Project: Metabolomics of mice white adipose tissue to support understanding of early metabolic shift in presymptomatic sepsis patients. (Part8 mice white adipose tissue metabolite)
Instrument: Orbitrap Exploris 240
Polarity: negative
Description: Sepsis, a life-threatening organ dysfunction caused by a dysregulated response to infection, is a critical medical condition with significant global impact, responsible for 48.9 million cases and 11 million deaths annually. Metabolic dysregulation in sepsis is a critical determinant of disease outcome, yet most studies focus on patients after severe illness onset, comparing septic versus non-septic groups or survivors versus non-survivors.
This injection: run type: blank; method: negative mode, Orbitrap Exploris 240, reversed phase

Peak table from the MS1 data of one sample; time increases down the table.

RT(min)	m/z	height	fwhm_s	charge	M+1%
0.56	315.864	1.1e5	44	-	-
0.56	155.910	5.9e4	50	-	-
0.56	543.804	2.4e4	22	-	-
0.56	467.789	2.4e4	36	-	-
0.57	463.794	1.1e5	54	-	-
0.57	158.908	4.4e4	47	-	-
0.57	455.759	3.8e4	35	-	-
0.62	195.811	4.3e4	38	-	-
0.68	181.907	2.4e4	49	-	-
0.70	220.909	6.1e4	47	-	-
0.70	660.710	2.3e4	26	-	-
0.72	136.902	4.5e4	50	-	-
0.76	195.907	3.9e4	46	-	-
0.77	496.790	5.5e4	57	-	-
0.83	238.875	1.0e5	40	-	-
0.86	208.935	2.5e4	23	-	-
0.87	175.942	2.8e4	13	-	-
0.88	242.887	5.3e4	43	-	-
0.92	133.907	9.8e4	20	-	-
0.92	87.009	2.8e4	25	-	-
0.94	164.895	6.0e4	60	-	-
0.94	295.882	3.1e4	17	-	-
0.95	267.887	2.3e4	30	-	-
0.97	159.894	9.1e4	57	-	-
0.97	303.913	5.5e4	28	-	-
0.97	100.905	2.3e4	7	-	-
0.98	293.885	6.4e4	27	-	-
0.98	275.919	5.9e4	35	-	-
0.98	309.856	4.9e4	52	-	-
0.98	500.784	4.3e4	44	-	-
0.99	246.965	4.2e4	24	-	-
0.99	178.982	3.0e4	6	-	-
1.01	466.817	7.9e4	4	-	-
1.01	450.844	6.5e4	2	-	-
1.01	178.949	4.7e4	2	-	-
1.01	365.884	4.5e4	4	-	-
1.01	437.814	4.3e4	4	-	-
1.01	149.937	4.0e4	3	-	-
1.01	322.887	3.7e4	3	-	-
1.01	310.857	3.6e4	3	-	-
1.01	134.875	2.8e4	6	-	-
1.01	176.960	2.5e4	3	-	-
1.01	276.896	2.5e4	3	-	-
1.03	468.817	3.8e4	4	-	-
1.03	136.872	2.9e4	7	-	-
1.03	538.747	2.9e4	4	-	-
1.06	265.890	6.3e4	33	-	-
1.08	169.907	6.6e4	52	-	-
1.08	416.847	3.2e4	3	-	-
1.09	258.916	3.8e4	3	-	-
1.09	533.775	3.0e4	3	-	-
1.09	248.887	2.9e4	22	-	-
1.09	521.775	2.8e4	4	-	-
1.10	230.766	5.9e4	7	-	-
1.10	236.759	2.7e4	5	-	-
1.11	167.841	1.0e5	5	-	-
1.11	141.868	7.8e4	7	-	-
1.11	159.860	6.0e4	6	-	-
1.11	203.087	4.6e4	4	-	-
1.11	285.853	3.4e4	7	-	-
1.13	273.827	1.1e5	3	-	-
1.13	206.840	1.1e5	3	-	-
1.13	230.843	1.1e5	4	-	-
1.13	145.881	1.1e5	8	-	-
1.13	102.934	1.1e5	20	-	-
1.13	275.824	9.9e4	3	-	-
1.13	158.847	9.4e4	3	-	-
1.13	314.736	9.0e4	3	-	-
1.13	222.811	8.9e4	4	-	-
1.13	157.863	8.6e4	6	-	-
1.13	171.879	7.9e4	6	-	-
1.13	312.739	6.3e4	5	-	-
1.13	216.870	5.5e4	7	-	-
1.13	201.071	5.3e4	5	-	-
1.13	200.851	5.1e4	4	-	-
1.13	166.833	4.5e4	4	-	-
1.13	316.733	4.0e4	3	-	-
1.13	256.822	3.7e4	3	-	-
1.13	217.902	3.2e4	5	-	-
1.13	222.830	2.9e4	3	-	-
1.13	324.765	2.9e4	8	-	-
1.13	224.827	2.7e4	3	-	-
1.14	267.848	9.2e4	5	-	-
1.14	253.784	8.8e4	2	-	-
1.14	223.840	7.0e4	4	-	-
1.14	234.761	5.9e4	7	-	-
1.14	173.876	5.9e4	5	-	-
1.14	191.867	5.0e4	7	-	-
1.14	217.851	4.4e4	5	-	-
1.14	220.845	4.3e4	5	-	-
1.14	143.865	3.7e4	8	-	-
1.14	322.768	3.0e4	7	-	-
1.14	202.848	2.7e4	7	-	-
1.14	186.853	2.5e4	5	-	-
1.15	261.815	8.7e4	4	-	-
1.15	232.764	6.9e4	9	-	-
1.15	283.856	6.6e4	8	-	-
1.15	172.830	5.6e4	13	-	-
1.15	171.820	4.8e4	2	-	-
1.15	269.846	2.5e4	3	-	-
1.16	168.836	6.8e4	12	-	-
1.17	146.931	3.4e4	4	-	-
1.19	187.861	9.0e4	10	-	-
1.19	189.858	6.8e4	7	-	-
1.19	214.880	3.1e4	5	-	-
1.19	161.885	2.9e4	4	-	-
1.20	173.926	1.1e5	3	-	-
1.20	122.894	9.6e4	4	-	-
1.20	85.947	9.3e4	3	-	-
1.20	119.908	7.6e4	4	-	-
1.20	224.921	7.0e4	4	-	-
1.20	244.885	6.9e4	3	-	-
1.20	232.859	5.2e4	7	-	-
1.20	214.893	4.7e4	4	-	-
1.20	215.926	3.9e4	10	-	-
1.20	234.856	3.9e4	4	-	-
1.20	203.890	3.5e4	4	-	-
1.20	106.944	3.2e4	8	-	-
1.20	124.891	3.1e4	4	-	-
1.20	267.887	2.8e4	4	-	-
1.21	153.900	6.0e4	6	-	-
1.21	159.887	4.2e4	5	-	-
1.21	163.929	3.9e4	7	-	-
1.22	251.002	7.1e4	3	-	-
1.22	249.994	5.1e4	3	-	-
1.22	150.071	3.9e4	3	-	-
1.24	185.875	2.4e4	3	-	-
1.25	220.909	7.1e4	13	-	-
1.25	142.947	2.6e4	17	-	-
1.25	492.795	2.4e4	4	-	-
1.28	158.908	3.8e4	13	-	-
1.28	295.882	2.6e4	8	-	-
1.28	228.897	2.5e4	9	-	-
1.31	133.907	1.0e5	20	-	-
1.31	248.904	8.1e4	13	-	-
1.31	265.890	6.5e4	10	-	-
1.31	195.907	3.4e4	9	-	-
1.31	150.876	2.9e4	7	-	-
1.31	208.934	2.7e4	24	-	-
1.32	238.875	1.1e5	15	-	-
1.32	293.885	8.6e4	9	-	-
1.32	148.879	6.9e4	15	-	-
1.32	210.879	5.5e4	4	-	-
1.38	98.907	1.1e5	6	-	-
1.38	349.868	1.0e5	6	1	13
1.38	339.838	7.3e4	5	-	-
1.38	145.941	6.0e4	150	-	-
1.38	207.919	5.0e4	6	-	-
1.38	228.960	4.9e4	7	-	-
1.38	209.927	3.0e4	10	-	-
1.38	234.761	3.0e4	11	-	-
1.38	203.906	2.8e4	11	-	-
1.38	180.879	2.7e4	12	-	-
1.38	337.861	2.6e4	13	-	-
1.38	342.871	2.4e4	20	-	-
1.38	321.872	2.4e4	11	-	-
1.38	204.897	2.3e4	7	-	-
1.39	138.907	1.1e5	5	-	-
1.39	210.884	1.0e5	5	-	-
1.39	164.836	1.0e5	6	-	-
1.39	326.830	9.4e4	10	-	-
1.39	159.869	8.5e4	10	-	-
1.39	92.920	7.9e4	5	-	-
1.39	248.887	7.8e4	5	-	-
1.39	315.085	7.6e4	3	-	-
1.39	197.890	7.3e4	6	-	-
1.39	212.882	7.2e4	6	-	-
1.39	163.929	6.7e4	5	-	-
1.39	153.900	6.5e4	6	-	-
1.39	210.950	5.5e4	6	-	-
1.39	258.916	5.5e4	5	-	-
1.39	461.015	5.0e4	2	-	-
1.39	149.887	4.6e4	6	-	-
1.39	246.955	4.4e4	3	-	-
1.39	360.082	3.9e4	3	-	-
1.39	100.905	3.5e4	6	-	-
1.39	298.835	3.4e4	8	-	-
1.39	152.978	3.3e4	24	-	-
1.39	341.835	2.8e4	4	-	-
1.39	297.042	2.7e4	3	-	-
1.39	159.916	2.4e4	6	-	-
1.40	183.848	8.1e4	5	-	-
1.40	189.858	6.6e4	6	-	-
1.40	238.858	5.3e4	6	-	-
1.40	193.877	5.2e4	7	-	-
1.40	185.845	5.1e4	5	-	-
1.40	138.860	4.6e4	6	-	-
1.40	150.983	3.6e4	24	-	-
1.40	174.865	3.1e4	5	-	-
1.40	130.875	2.8e4	7	-	-
1.40	185.947	2.6e4	16	-	-
1.41	240.855	4.1e4	7	-	-
1.41	159.887	3.5e4	7	-	-
1.41	230.766	3.2e4	10	-	-
1.41	195.913	2.9e4	12	-	-
1.41	158.847	2.5e4	9	-	-
1.43	254.976	8.8e4	3	-	-
1.43	255.934	4.4e4	3	-	-
1.43	273.900	3.6e4	3	-	-
1.43	336.836	2.9e4	19	-	-
1.43	255.840	2.4e4	3	-	-
1.43	226.981	2.4e4	3	-	-
1.43	283.929	2.3e4	3	-	-
1.44	229.892	6.3e4	3	-	-
1.44	316.801	3.2e4	10	-	-
1.46	416.797	4.1e4	51	-	-
1.46	180.982	2.4e4	14	-	-
1.52	343.995	6.8e4	32	-	-
1.54	134.988	1.0e5	239	-	-
1.56	158.893	1.1e5	6	-	-
1.56	161.894	1.1e5	4	-	-
1.56	164.895	1.1e5	13	-	-
1.56	275.919	8.8e4	153	-	-
1.56	85.947	8.6e4	4	-	-
1.56	220.909	8.1e4	155	-	-
1.56	188.888	8.0e4	4	-	-
1.56	187.889	7.8e4	4	-	-
1.56	184.890	7.1e4	5	-	-
1.56	157.863	6.7e4	7	-	-
1.56	192.890	6.0e4	3	-	-
1.56	500.785	5.8e4	34	-	-
1.56	189.889	5.7e4	3	-	-
1.56	240.872	5.5e4	155	-	-
1.56	171.879	5.4e4	7	-	-
1.56	295.882	4.9e4	23	-	-
1.56	130.936	4.5e4	4	-	-
1.56	186.888	4.2e4	4	-	-
1.56	469.781	4.2e4	4	-	-
1.56	150.876	4.2e4	8	-	-
1.56	657.716	4.1e4	28	1	51
1.56	161.926	3.8e4	54	-	-
1.56	342.825	3.5e4	22	-	-
1.56	191.936	3.5e4	4	-	-
1.56	147.935	3.4e4	4	-	-
1.56	181.907	3.3e4	5	-	-
1.56	119.907	3.3e4	9	-	-
1.56	115.921	3.1e4	6	-	-
1.56	88.933	3.1e4	5	-	-
1.56	143.910	3.1e4	7	-	-
1.56	432.792	2.6e4	7	-	-
1.56	420.841	2.6e4	3	-	-
1.57	461.795	9.0e4	16	1	26
1.57	498.785	7.5e4	35	-	-
1.57	205.936	5.4e4	52	-	-
1.57	75.009	4.2e4	65	-	-
1.57	213.918	2.5e4	8	-	-
1.57	168.946	2.5e4	27	-	-
1.59	326.830	8.7e4	32	1	12
1.65	102.934	7.6e4	18	-	-
1.69	246.965	4.3e4	60	-	-
1.70	556.720	3.4e4	14	-	-
1.73	216.870	3.9e4	20	-	-
1.78	133.907	1.0e5	12	-	-
1.80	455.787	4.8e4	34	-	-
1.80	495.791	2.4e4	6	-	-
1.84	521.774	2.3e4	48	-	-
1.85	453.786	7.3e4	42	1	20
1.87	102.934	8.0e4	8	-	-
1.87	263.866	4.9e4	36	-	-
1.88	482.790	4.8e4	28	-	-
1.90	221.947	5.4e4	33	-	-
1.90	349.837	2.3e4	7	-	-
1.91	242.852	2.3e4	65	-	-
1.92	189.858	3.7e4	14	-	-
1.94	228.846	7.6e4	77	-	-
1.94	211.918	4.0e4	35	-	-
1.99	255.822	7.4e4	69	-	-
2.01	177.957	3.0e4	23	-	-
2.03	191.867	3.8e4	68	-	-
2.04	257.819	7.2e4	119	-	-
2.05	102.934	6.7e4	8	-	-
2.07	167.928	2.7e4	13	-	-
2.11	199.805	4.9e4	52	-	-
2.11	171.947	4.1e4	3	-	-
2.11	203.844	3.9e4	45	-	-
2.11	163.897	2.7e4	5	-	-
2.12	195.811	9.0e4	55	-	-
2.12	177.845	3.4e4	47	-	-
2.14	102.934	7.6e4	11	-	-
2.17	210.885	2.6e4	10	-	-
2.19	133.907	1.0e5	8	-	-
2.23	208.934	2.3e4	8	-	-
2.31	134.895	2.8e4	15	-	-
2.32	197.808	1.1e5	55	-	-
2.32	242.887	7.5e4	143	-	-
2.32	165.844	7.3e4	107	-	-
2.32	210.879	6.6e4	68	-	-
2.32	230.843	4.9e4	68	-	-
2.32	115.921	3.2e4	12	-	-
2.32	217.871	2.6e4	10	-	-
2.32	215.905	2.4e4	47	-	-
2.32	211.831	2.4e4	45	-	-
2.39	102.934	7.4e4	15	-	-
2.41	133.907	1.1e5	14	-	-
2.51	169.907	7.5e4	126	-	-
2.53	285.853	4.5e4	32	-	-
2.55	143.884	9.5e4	129	-	-
2.55	145.881	7.1e4	125	-	-
2.55	283.856	6.9e4	103	-	-
2.55	179.842	3.8e4	56	-	-
2.55	255.861	3.4e4	11	-	-
2.55	218.868	2.6e4	47	-	-
2.56	123.878	1.0e5	154	-	-
2.56	257.857	3.0e4	47	-	-
2.60	533.775	2.4e4	46	-	-
2.61	101.934	8.1e4	4	-	-
2.61	115.921	6.5e4	3	-	-
2.61	134.895	6.1e4	3	-	-
2.61	163.897	5.8e4	3	-	-
2.61	99.926	4.7e4	5	-	-
2.61	130.937	4.6e4	5	-	-
2.61	121.905	3.6e4	3	-	-
2.61	147.947	3.1e4	8	-	-
2.62	133.907	1.1e5	7	-	-
2.62	216.870	4.0e4	52	-	-
2.62	151.897	3.4e4	157	-	-
2.62	228.897	2.9e4	26	-	-
2.65	194.924	2.6e4	6	-	-
2.70	133.907	1.0e5	9	-	-
2.71	102.934	8.6e4	17	-	-
2.71	148.939	2.4e4	70	-	-
2.72	208.935	3.1e4	29	-	-
2.72	212.882	2.9e4	7	-	-
2.73	210.884	3.2e4	14	-	-
2.77	309.856	5.7e4	152	-	-
2.77	212.876	2.8e4	4	-	-
2.77	134.895	2.5e4	7	-	-
2.87	209.927	2.4e4	6	-	-
2.92	216.870	3.7e4	24	-	-
2.94	217.871	3.1e4	46	-	-
2.95	119.908	5.4e4	9	-	-
2.95	159.860	3.4e4	53	-	-
2.95	232.859	3.1e4	7	-	-
2.95	218.868	2.8e4	31	-	-
2.99	133.907	1.1e5	20	-	-
3.02	224.921	2.9e4	76	-	-
3.04	482.791	5.1e4	28	-	-
3.04	654.720	3.4e4	83	-	-
3.05	496.790	5.4e4	173	-	-
3.05	98.907	4.7e4	10	-	-
3.08	248.887	3.4e4	6	-	-
3.08	210.884	3.3e4	48	-	-
3.10	408.789	2.9e4	12	-	-
3.18	117.936	4.0e4	87	-	-
3.18	208.934	2.4e4	15	-	-
3.20	133.907	1.1e5	7	-	-
3.20	119.907	5.1e4	5	-	-
3.20	216.871	4.2e4	37	-	-
3.20	101.934	3.3e4	6	-	-
3.21	158.939	2.3e4	9	-	-
3.25	599.718	2.7e4	34	-	-
3.26	208.934	2.5e4	8	-	-
3.27	228.897	2.7e4	55	-	-
3.31	611.718	4.4e4	49	-	-
3.31	455.758	3.5e4	155	1	39
3.31	646.687	3.1e4	37	1	37
3.32	102.934	8.3e4	25	-	-
3.38	133.907	1.1e5	17	-	-
3.46	119.907	5.5e4	6	-	-
3.62	195.907	3.7e4	35	-	-
3.62	208.934	2.7e4	19	-	-
3.64	126.905	2.5e4	77	-	-
3.66	133.907	1.0e5	17	-	-
3.67	102.934	7.8e4	32	-	-
3.71	103.920	5.3e4	160	-	-
3.73	216.869	3.9e4	19	-	-
3.78	228.897	2.4e4	19	-	-
3.86	171.904	2.5e4	120	-	-
3.87	125.899	6.3e4	246	-	-
3.89	119.908	1.0e5	4	-	-
3.89	101.934	7.0e4	3	-	-
3.89	134.895	4.8e4	3	-	-
3.89	99.926	4.0e4	3	-	-
3.89	130.936	3.6e4	12	-	-
3.89	216.871	3.1e4	9	-	-
3.89	98.939	2.9e4	7	-	-
3.89	147.947	2.8e4	4	-	-
3.92	218.868	3.0e4	54	-	-
3.94	85.946	1.1e5	5	-	-
3.94	265.890	9.0e4	153	-	-
3.94	163.897	6.0e4	3	-	-
3.94	115.921	5.8e4	4	-	-
3.94	134.895	5.5e4	3	-	-
3.94	121.904	4.2e4	8	-	-
3.94	261.851	3.5e4	5	-	-
3.94	217.871	2.5e4	30	-	-
3.95	102.934	7.4e4	11	-	-
3.96	141.912	5.7e4	145	-	-
3.98	267.887	3.0e4	57	-	-
4.00	339.838	5.5e4	7	-	-
4.00	302.989	4.2e4	6	-	-
4.00	163.929	3.8e4	9	-	-
4.00	320.864	3.3e4	98	-	-
4.00	593.937	2.4e4	8	-	-
4.01	103.920	8.0e4	25	-	-
4.01	298.050	7.8e4	5	-	-
4.01	274.859	7.2e4	125	-	-
4.01	302.063	6.3e4	6	-	-
4.01	607.946	4.7e4	6	-	-
4.01	149.887	3.9e4	8	-	-
